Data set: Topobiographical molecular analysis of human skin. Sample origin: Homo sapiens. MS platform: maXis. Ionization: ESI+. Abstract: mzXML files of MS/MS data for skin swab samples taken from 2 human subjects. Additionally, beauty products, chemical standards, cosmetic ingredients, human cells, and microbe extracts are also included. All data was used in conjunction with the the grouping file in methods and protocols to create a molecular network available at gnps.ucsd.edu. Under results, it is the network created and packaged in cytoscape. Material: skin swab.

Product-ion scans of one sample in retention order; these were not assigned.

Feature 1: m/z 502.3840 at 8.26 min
233.171[100];
173.154[94];
175.132[90];
115.110[77];
291.214[71];
117.090[49];
499.395[49];
349.257[40];
500.401[34];
462.351[29]

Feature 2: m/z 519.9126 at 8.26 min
510.891[100];
511.393[66];
519.905[44];
513.368[40];
173.153[38];
511.893[25];
513.870[24];
231.194[23];
115.111[22];
269.718[13]

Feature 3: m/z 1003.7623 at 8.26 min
173.152[100];
231.194[92];
289.235[47];
115.110[37];
347.278[24];
906.662[20];
911.628[20];
907.682[20];
175.129[19];
233.173[19]

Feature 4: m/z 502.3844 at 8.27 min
173.154[100];
233.174[79];
175.133[68];
117.091[54];
291.215[49];
115.111[47];
349.254[35];
231.193[29];
499.395[27];
407.300[18]

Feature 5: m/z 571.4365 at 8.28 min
562.912[100];
565.396[42];
563.412[40];
563.912[29];
133.082[28];
565.891[27];
117.090[24];
221.134[23];
405.293[23];
436.777[23]

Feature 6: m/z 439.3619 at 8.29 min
133.099[100];
163.110[75];
91.055[72];
95.085[62];
106.079[47];
109.062[45];
161.138[42];
173.139[42];
263.224[42];
107.089[40]

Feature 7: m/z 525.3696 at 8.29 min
522.384[100];
522.884[63];
521.882[52];
525.362[43];
513.870[37];
173.153[33];
513.368[27];
514.372[27];
243.175[18];
214.154[17]

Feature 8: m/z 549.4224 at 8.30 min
549.416[100];
540.901[33];
541.909[20];
541.403[16];
543.880[11];
245.135[11];
542.409[9];
543.382[9];
227.129[7];
133.083[7]

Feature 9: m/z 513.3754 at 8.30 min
173.153[100];
117.090[42];
231.195[42];
233.172[40];
115.110[38];
185.134[21];
175.131[20];
174.154[16];
289.235[13];
214.154[11]

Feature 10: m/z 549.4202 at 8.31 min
549.416[100];
541.405[28];
540.901[25];
541.906[19];
543.875[16];
133.085[14];
414.759[10];
543.382[8];
544.893[6];
341.339[6]

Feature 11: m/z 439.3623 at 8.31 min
149.094[100];
422.372[88];
197.134[73];
111.071[70];
285.283[67];
163.114[64];
185.116[64];
191.178[64];
142.110[61];
151.090[61]

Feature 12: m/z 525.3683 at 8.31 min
522.384[100];
522.883[83];
521.880[69];
513.871[50];
525.363[49];
513.371[34];
514.373[32];
173.153[30];
523.386[27];
115.110[21]

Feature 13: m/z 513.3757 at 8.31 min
173.153[100];
115.111[35];
231.195[34];
233.174[29];
175.132[23];
117.090[21];
289.238[17];
214.157[13];
291.215[10];
347.275[10]

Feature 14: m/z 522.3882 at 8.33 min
522.383[100];
511.393[64];
510.892[63];
513.369[53];
173.153[49];
519.905[49];
519.404[44];
513.872[43];
511.895[27];
231.195[25]

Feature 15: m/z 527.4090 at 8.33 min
524.361[100];
524.862[98];
527.402[76];
518.888[58];
525.364[44];
519.389[29];
525.868[21];
133.085[9];
519.894[9];
521.371[8]

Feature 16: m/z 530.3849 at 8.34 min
527.402[100];
527.905[90];
530.379[85];
518.891[43];
521.367[42];
519.388[36];
521.863[34];
528.395[31];
519.896[28];
229.144[17]

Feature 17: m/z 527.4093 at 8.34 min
524.358[100];
524.862[85];
518.885[39];
525.364[31];
519.388[21];
229.142[18];
525.869[13];
519.894[7];
493.387[7];
339.288[7]

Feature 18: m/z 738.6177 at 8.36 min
145.122[100];
289.236[36];
217.178[31];
146.124[21];
721.584[13];
722.584[11];
433.352[10];
173.153[9];
233.173[7];
361.294[7]

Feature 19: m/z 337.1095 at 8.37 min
337.105[100];
106.066[5];
134.085[5];
252.046[5];
335.173[4]

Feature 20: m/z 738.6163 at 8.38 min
145.121[100];
289.236[49];
217.180[42];
173.153[27];
146.123[22];
433.348[21];
721.575[17];
117.089[14];
269.719[12];
233.173[12]

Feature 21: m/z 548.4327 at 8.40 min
539.911[100];
540.414[85];
173.153[49];
540.911[36];
542.391[31];
269.717[29];
117.091[24];
543.384[23];
214.154[21];
231.196[19]

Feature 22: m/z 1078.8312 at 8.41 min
231.192[100];
1076.723[100];
347.278[86];
341.192[79];
467.394[79];
554.883[76];
435.220[72];
725.478[72];
909.655[72];
1071.829[72]

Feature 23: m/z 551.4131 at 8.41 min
548.425[100];
540.412[71];
548.928[70];
539.909[57];
549.427[55];
540.914[40];
173.151[35];
542.388[29];
535.452[28];
241.198[27]

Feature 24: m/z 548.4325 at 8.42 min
548.426[100];
539.913[70];
540.413[49];
173.152[21];
542.390[21];
540.914[20];
542.889[15];
269.717[13];
115.113[11];
298.739[9]

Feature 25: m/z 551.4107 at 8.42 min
551.404[100];
548.925[82];
540.412[74];
548.424[62];
539.912[54];
173.151[42];
542.391[41];
540.911[41];
549.428[33];
231.194[22]

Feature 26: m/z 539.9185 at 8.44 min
539.912[100];
173.153[80];
115.111[39];
231.196[37];
117.090[32];
289.237[32];
269.718[26];
298.739[23];
233.173[20];
174.154[16]

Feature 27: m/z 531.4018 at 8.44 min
141.112[100];
173.150[43];
233.173[31];
117.091[27];
175.130[21];
291.214[17];
116.114[14];
349.257[13];
529.393[13];
115.110[12]

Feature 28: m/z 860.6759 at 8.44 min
860.670[100];
133.083[10];
844.663[8];
843.647[6];
269.721[6];
412.182[6];
472.347[6];
241.198[5];
858.668[5];
115.111[5]

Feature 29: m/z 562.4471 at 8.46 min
562.440[100];
553.928[21];
559.396[18];
554.427[15];
559.888[13];
231.189[8];
551.369[8];
173.151[7];
560.384[7];
550.883[7]

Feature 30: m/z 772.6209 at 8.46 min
772.614[100];
755.590[22];
173.152[6];
341.335[5];
184.073[5];
757.585[5];
221.137[4];
231.199[4];
667.532[4];
422.805[3]

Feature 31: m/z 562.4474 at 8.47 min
562.441[100];
554.430[20];
559.891[18];
553.922[14];
551.381[13];
559.393[12];
231.194[12];
551.875[9];
560.881[9];
173.152[7]

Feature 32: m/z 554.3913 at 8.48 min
551.406[100];
550.904[71];
551.907[71];
554.384[43];
542.891[24];
542.388[23];
543.393[22];
552.408[20];
173.153[18];
214.153[16]

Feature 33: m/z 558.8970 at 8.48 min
558.889[100];
550.372[35];
553.928[32];
173.153[17];
555.386[13];
550.882[10];
551.381[10];
550.490[9];
231.194[9];
174.154[9]

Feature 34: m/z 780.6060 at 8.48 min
778.572[100];
777.566[83];
173.154[45];
117.090[29];
115.112[20];
465.379[15];
175.131[14];
231.191[12];
337.098[12];
423.827[12]

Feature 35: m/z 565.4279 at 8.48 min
562.943[100];
565.421[89];
562.443[43];
563.442[32];
554.430[29];
562.371[22];
115.110[19];
553.927[19];
173.152[16];
542.893[12]

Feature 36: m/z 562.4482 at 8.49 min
562.440[100];
553.924[19];
554.423[17];
559.390[15];
559.893[15];
173.153[11];
560.856[9];
550.379[9];
550.877[8];
231.194[8]

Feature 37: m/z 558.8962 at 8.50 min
558.889[100];
550.372[55];
550.877[38];
554.430[28];
173.154[18];
553.927[14];
551.375[13];
231.193[12];
551.879[11];
309.710[10]

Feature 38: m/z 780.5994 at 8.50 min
780.592[100];
117.090[10];
115.108[10];
173.154[9];
175.129[9];
233.174[8];
772.077[8];
774.563[6];
779.057[6];
231.195[6]

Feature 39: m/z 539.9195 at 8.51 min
173.153[100];
539.913[91];
269.719[58];
115.111[53];
231.194[44];
214.154[29];
298.740[28];
233.174[21];
243.176[20];
117.090[19]

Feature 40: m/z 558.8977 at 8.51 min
550.878[100];
550.375[62];
553.926[42];
231.196[33];
309.201[25];
396.270[24];
115.110[21];
554.427[21];
222.152[20];
556.444[20]

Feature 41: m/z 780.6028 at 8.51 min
780.591[100];
115.110[20];
173.153[18];
117.089[12];
231.201[10];
233.174[8];
429.282[7];
772.590[7];
777.563[6];
778.582[6]

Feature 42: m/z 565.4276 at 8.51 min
562.942[100];
565.421[78];
562.442[56];
561.871[35];
563.440[28];
553.923[23];
173.155[22];
554.430[15];
539.912[13];
251.183[12]

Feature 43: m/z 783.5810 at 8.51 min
781.094[100];
780.591[80];
783.571[56];
781.594[45];
173.152[22];
117.090[15];
115.111[12];
175.131[8];
233.177[8];
311.216[6]

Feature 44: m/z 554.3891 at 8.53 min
551.405[100];
550.903[73];
551.905[62];
554.383[45];
542.891[29];
552.406[23];
173.153[19];
542.391[18];
543.393[13];
272.197[12]

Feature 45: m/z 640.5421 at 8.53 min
640.538[100];
623.508[46];
624.512[13];
385.362[10];
117.089[8];
243.172[7];
173.153[7];
429.402[7];
133.086[7];
265.171[6]

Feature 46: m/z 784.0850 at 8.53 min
781.093[100];
780.592[72];
781.595[48];
782.098[24];
115.110[16];
117.090[15];
173.150[12];
231.193[8];
175.132[6];
174.155[5]

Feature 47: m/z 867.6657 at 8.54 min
867.656[100];
173.152[23];
117.089[10];
203.166[10];
175.131[9];
349.254[9];
865.092[9];
866.087[8];
735.506[8];
429.277[7]

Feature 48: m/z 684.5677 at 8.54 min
684.559[100];
667.533[30];
668.543[11];
385.369[8];
133.085[8];
221.138[7];
175.131[6];
416.257[6];
514.346[6];
177.110[5]

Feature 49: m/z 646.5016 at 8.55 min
646.495[100];
270.705[16];
173.154[14];
174.148[12];
626.519[10];
272.698[10];
637.440[10];
644.810[10];
207.783[9];
555.441[9]

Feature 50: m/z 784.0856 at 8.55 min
781.096[100];
780.594[63];
781.596[52];
173.152[22];
782.099[19];
115.111[7];
117.090[7];
356.780[4];
772.588[4];
231.194[4]

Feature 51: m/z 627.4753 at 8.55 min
627.472[100];
625.447[22];
619.457[18];
624.153[16];
618.957[14];
173.148[13];
619.964[13];
625.532[13];
158.130[12];
553.877[12]

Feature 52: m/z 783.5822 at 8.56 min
781.095[100];
780.593[68];
783.572[51];
781.597[39];
173.153[14];
117.090[4];
231.194[4]

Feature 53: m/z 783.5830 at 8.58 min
780.595[100];
781.097[92];
783.574[68];
781.595[55];
173.152[11];
115.109[6];
117.089[5];
175.130[4]

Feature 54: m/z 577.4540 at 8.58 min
577.447[100];
568.932[41];
569.437[32];
117.090[19];
571.410[16];
173.152[15];
569.935[15];
298.738[14];
269.718[13];
233.172[11]

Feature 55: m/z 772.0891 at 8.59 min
772.078[100];
173.153[47];
231.194[32];
115.111[21];
289.236[16];
233.173[14];
174.154[13];
269.716[13];
203.161[12];
388.284[11]

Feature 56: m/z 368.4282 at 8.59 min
366.134[100];
324.315[38];
241.043[27];
366.396[24];
135.037[23];
205.055[22];
252.871[22]

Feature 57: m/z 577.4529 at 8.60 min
577.447[100];
568.932[60];
569.436[35];
117.090[15];
173.152[14];
231.193[11];
571.412[11];
115.113[11];
569.936[9];
571.912[8]

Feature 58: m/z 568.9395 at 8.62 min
568.935[100];
269.719[50];
173.153[43];
233.173[26];
117.090[25];
115.112[24];
298.737[21];
270.226[20];
214.156[18];
347.279[18]

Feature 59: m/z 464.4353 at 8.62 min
447.403[100];
195.120[26];
448.407[25];
177.112[9];
133.085[9];
449.407[9];
341.341[6];
196.128[5]

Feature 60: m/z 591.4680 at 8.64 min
591.461[100];
588.413[17];
582.949[13];
589.408[13];
588.918[11];
583.449[10];
115.115[8];
589.728[6];
579.408[6];
141.111[6]

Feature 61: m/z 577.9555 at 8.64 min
577.949[100];
568.934[52];
569.435[41];
173.152[21];
569.937[19];
115.111[15];
571.410[12];
231.194[10];
117.091[10];
269.719[9]

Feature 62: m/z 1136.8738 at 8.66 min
1136.861[100];
117.092[4];
115.112[4];
173.153[3];
1120.833[2];
174.153[2];
231.193[2];
347.277[2];
582.422[1];
1119.826[1]

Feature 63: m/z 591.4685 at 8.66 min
591.461[100];
582.946[13];
588.409[13];
588.909[12];
583.451[10];
589.406[10];
233.174[9];
117.091[7];
568.937[5];
589.889[5]

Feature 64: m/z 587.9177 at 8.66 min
587.909[100];
579.399[25];
579.898[22];
173.153[18];
586.103[12];
583.448[12];
579.108[12];
582.950[10];
580.414[9];
115.110[9]

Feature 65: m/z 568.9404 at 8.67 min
568.934[100];
173.153[73];
231.195[30];
269.718[25];
233.174[25];
298.739[25];
115.111[24];
214.154[16];
117.090[15];
270.220[12]

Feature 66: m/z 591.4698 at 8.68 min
591.461[100];
588.412[10];
588.915[8];
582.945[8];
583.449[8];
589.411[5];
115.111[5];
173.152[5];
231.196[4];
117.090[4]

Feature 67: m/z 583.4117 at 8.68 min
580.426[100];
579.924[77];
580.928[71];
583.406[44];
581.429[28];
571.912[16];
214.154[13];
571.410[12];
173.153[12];
243.175[9]

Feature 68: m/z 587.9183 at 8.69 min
587.911[100];
579.398[20];
582.949[17];
586.105[13];
579.896[12];
173.152[10];
584.412[10];
580.405[9];
115.110[9];
581.091[7]

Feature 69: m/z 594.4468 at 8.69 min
591.963[100];
591.462[94];
594.442[70];
592.464[48];
173.153[17];
582.945[14];
591.396[14];
583.947[14];
115.111[13];
568.937[12]

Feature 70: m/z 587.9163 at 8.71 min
587.911[100];
579.399[27];
115.109[22];
586.103[20];
582.947[17];
579.899[16];
173.150[12];
583.457[12];
584.405[12];
231.193[10]

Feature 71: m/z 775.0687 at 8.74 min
772.580[100];
173.153[66];
772.078[63];
773.081[56];
231.194[51];
115.111[34];
775.058[27];
298.739[25];
117.090[22];
175.131[20]

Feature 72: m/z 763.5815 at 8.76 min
173.153[100];
231.194[85];
349.257[38];
117.092[30];
233.173[29];
289.235[26];
175.133[23];
760.999[22];
760.545[20];
174.156[19]

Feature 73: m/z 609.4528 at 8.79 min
606.467[100];
609.447[69];
606.969[53];
607.466[40];
597.949[32];
598.455[21];
173.154[15];
117.091[12];
270.216[11];
289.235[9]

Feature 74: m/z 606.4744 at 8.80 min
606.468[100];
597.955[23];
598.457[17];
173.153[14];
600.430[11];
598.959[9];
115.110[8];
269.717[6];
600.932[5];
272.197[5]

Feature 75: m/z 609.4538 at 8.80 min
606.970[100];
606.466[84];
609.448[79];
607.472[49];
598.457[28];
597.956[25];
173.154[23];
115.110[13];
231.193[12];
598.953[12]

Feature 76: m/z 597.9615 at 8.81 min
597.955[100];
269.718[55];
233.174[46];
173.152[40];
117.090[33];
298.735[32];
231.194[27];
174.158[21];
327.762[21];
115.111[18]

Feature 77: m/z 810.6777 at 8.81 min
145.121[100];
289.236[70];
217.178[34];
793.640[31];
361.291[21];
146.124[20];
290.244[17];
218.181[14];
433.353[13];
505.408[13]

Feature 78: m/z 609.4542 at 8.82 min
606.969[100];
609.446[95];
606.467[79];
607.470[51];
598.455[36];
597.955[26];
173.152[21];
600.430[11];
598.959[11];
117.089[10]

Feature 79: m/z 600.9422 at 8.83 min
598.455[100];
597.954[99];
173.152[88];
115.111[58];
233.173[54];
598.955[51];
231.193[43];
269.719[42];
243.175[36];
175.131[32]

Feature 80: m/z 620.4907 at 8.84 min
620.482[100];
617.429[20];
617.937[12];
616.930[10];
173.152[10];
231.195[8];
611.972[8];
617.801[8];
618.430[7];
597.953[6]

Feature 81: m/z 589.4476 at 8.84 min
173.153[100];
233.174[52];
231.194[40];
117.090[33];
115.110[32];
465.339[32];
586.437[20];
586.762[19];
175.132[19];
291.217[17]

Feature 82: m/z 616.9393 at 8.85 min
616.931[100];
608.424[26];
611.968[22];
612.469[15];
608.922[15];
117.090[11];
597.957[11];
115.112[10];
298.742[8];
582.892[8]

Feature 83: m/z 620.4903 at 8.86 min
620.484[100];
173.152[10];
617.435[9];
616.934[8];
611.968[8];
617.939[6];
115.110[4];
233.173[4];
612.472[4];
231.198[3]

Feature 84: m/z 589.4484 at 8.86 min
173.153[100];
231.194[64];
233.173[39];
117.090[38];
115.111[33];
349.256[33];
175.132[33];
291.215[29];
586.763[22];
407.297[16]

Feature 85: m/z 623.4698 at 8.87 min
620.985[100];
620.483[93];
623.464[66];
621.488[57];
173.154[14];
611.974[13];
115.111[12];
612.470[11];
619.908[7];
620.411[7]

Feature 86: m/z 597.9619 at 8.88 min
597.955[100];
173.153[90];
269.719[37];
298.739[33];
231.195[33];
115.111[31];
327.760[21];
233.173[19];
270.220[16];
117.090[15]

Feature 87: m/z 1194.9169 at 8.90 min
1194.903[100];
293.011[9];
267.867[7];
389.237[7];
877.669[7];
259.202[7];
182.088[7];
309.232[7];
347.293[7];
611.909[7]

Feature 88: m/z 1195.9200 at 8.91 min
611.419[100];
726.539[92];
173.150[88];
193.145[88];
631.955[88];
1193.559[84];
345.111[80];
101.089[76];
366.127[76];
610.431[76]

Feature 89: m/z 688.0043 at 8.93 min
687.995[100];
686.018[65];
685.520[60];
117.091[26];
611.425[25];
611.925[22];
215.161[20];
141.111[19];
686.449[18];
677.008[15]

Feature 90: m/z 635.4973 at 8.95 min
635.490[100];
199.132[23];
299.240[19];
413.367[18];
626.970[18];
115.111[18];
627.978[15];
395.368[13];
627.488[13];
299.747[10]

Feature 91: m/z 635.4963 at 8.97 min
635.490[100];
626.976[13];
627.474[12];
199.135[11];
173.152[8];
117.088[6];
601.442[5];
115.111[5];
175.134[5];
632.475[4]

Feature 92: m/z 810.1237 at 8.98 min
810.115[100];
807.454[59];
173.151[37];
199.176[21];
808.450[15];
215.173[13];
324.100[13];
232.178[12];
772.086[12];
806.739[12]

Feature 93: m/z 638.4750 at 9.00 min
635.489[100];
635.990[73];
638.467[67];
636.494[34];
626.975[16];
627.477[10];
173.152[10];
117.090[10];
115.111[7];
627.980[6]

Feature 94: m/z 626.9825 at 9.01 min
626.975[100];
625.129[47];
173.152[40];
115.111[28];
231.191[20];
233.172[19];
625.465[19];
269.716[19];
298.738[16];
175.134[14]

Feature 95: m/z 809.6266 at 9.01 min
233.173[100];
115.110[85];
173.152[77];
117.089[61];
801.111[56];
807.548[52];
175.130[42];
447.298[42];
199.165[41];
308.250[41]

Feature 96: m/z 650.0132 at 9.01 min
650.010[100];
337.101[34];
648.428[26];
231.193[20];
117.091[18];
641.484[18];
646.458[17];
115.111[15];
173.152[14];
626.992[14]

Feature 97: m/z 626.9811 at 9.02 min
626.976[100];
173.153[64];
115.112[32];
117.090[31];
231.193[30];
624.794[30];
625.127[27];
269.720[24];
327.760[17];
298.737[16]

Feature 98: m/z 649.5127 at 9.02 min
649.505[100];
647.453[16];
337.105[15];
646.460[14];
646.961[13];
645.951[13];
641.486[10];
647.976[8];
298.736[8];
626.989[7]

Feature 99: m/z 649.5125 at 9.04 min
645.954[100];
646.954[74];
646.454[68];
337.102[56];
641.495[43];
647.448[42];
640.992[29];
115.110[23];
173.152[23];
341.780[19]

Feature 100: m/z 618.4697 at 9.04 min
173.153[100];
115.111[59];
231.193[46];
175.131[43];
465.342[41];
117.090[38];
233.174[37];
291.215[29];
349.257[25];
289.237[23]

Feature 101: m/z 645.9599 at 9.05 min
645.954[100];
642.454[32];
637.936[23];
644.132[20];
640.990[17];
115.110[12];
641.937[11];
173.151[11];
641.476[10];
231.198[9]

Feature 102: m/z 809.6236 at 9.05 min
809.613[100];
173.154[14];
117.090[11];
231.197[10];
115.113[8];
233.176[8];
445.311[5];
309.280[4];
640.446[4];
802.101[4]

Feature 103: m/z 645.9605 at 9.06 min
645.952[100];
637.433[23];
642.446[21];
173.151[19];
231.195[15];
115.110[15];
640.989[15];
637.943[13];
642.960[11];
233.173[11]

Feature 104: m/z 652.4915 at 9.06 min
649.503[100];
650.005[71];
650.509[34];
641.492[7];
649.433[6];
640.987[6];
173.152[5];
648.935[4]

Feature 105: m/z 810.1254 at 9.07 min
810.115[100];
115.111[27];
173.151[23];
117.090[17];
231.193[10];
175.130[10];
640.946[8];
174.154[8];
640.445[7];
802.622[6]

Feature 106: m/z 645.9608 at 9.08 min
645.954[100];
642.454[11];
637.433[11];
640.990[11];
641.948[10];
637.942[10];
638.450[9];
115.109[9];
117.090[9];
641.492[7]

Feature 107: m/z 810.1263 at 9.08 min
810.115[100];
117.091[13];
173.153[12];
115.111[12];
233.172[8];
231.196[7];
640.941[5];
371.241[5];
640.442[5];
116.118[4]

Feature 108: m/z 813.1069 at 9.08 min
810.114[100];
809.613[86];
810.617[62];
811.119[36];
173.153[23];
117.089[14];
115.110[10];
641.446[9];
185.133[9];
233.173[8]

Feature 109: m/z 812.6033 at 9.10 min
810.116[100];
810.616[99];
812.592[93];
809.614[82];
173.153[26];
115.112[18];
117.089[12];
231.195[9];
801.102[8];
640.441[6]

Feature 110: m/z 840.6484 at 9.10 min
227.200[100];
840.641[93];
228.200[20];
640.441[17];
640.957[17];
641.936[14];
144.064[10];
641.442[10];
839.128[9];
838.651[9]

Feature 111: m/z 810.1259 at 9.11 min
810.116[100];
173.152[12];
117.090[9];
233.172[6];
115.111[6];
231.194[5];
175.131[4];
801.606[3];
640.446[3];
291.215[2]

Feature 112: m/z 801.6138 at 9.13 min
173.150[100];
227.200[62];
231.192[54];
640.439[50];
115.110[48];
798.604[45];
327.763[43];
799.572[43];
289.233[42];
117.089[41]

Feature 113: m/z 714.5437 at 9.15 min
714.536[100];
711.997[22];
640.451[15];
713.012[14];
640.942[12];
233.171[12];
712.504[11];
365.133[10];
117.088[9];
711.523[9]

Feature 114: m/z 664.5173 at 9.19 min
664.509[100];
173.153[16];
115.110[9];
655.998[9];
117.090[7];
231.192[7];
657.010[6];
662.164[6];
233.176[6];
656.826[5]

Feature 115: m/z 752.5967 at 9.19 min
227.199[100];
752.587[89];
228.203[12];
117.091[7];
365.141[4]

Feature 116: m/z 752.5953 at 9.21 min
227.200[100];
752.586[64];
255.237[17];
109.100[15];
749.561[12];
750.615[11];
563.378[10];
625.927[9];
716.990[9];
214.154[9]

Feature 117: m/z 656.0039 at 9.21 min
173.152[100];
231.195[78];
356.775[47];
115.111[40];
301.212[40];
233.174[39];
269.717[39];
289.235[37];
653.487[35];
174.155[35]

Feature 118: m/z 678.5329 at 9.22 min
678.526[100];
365.133[43];
337.102[31];
675.978[16];
366.139[15];
173.153[13];
676.182[11];
670.514[9];
674.979[8];
675.839[8]
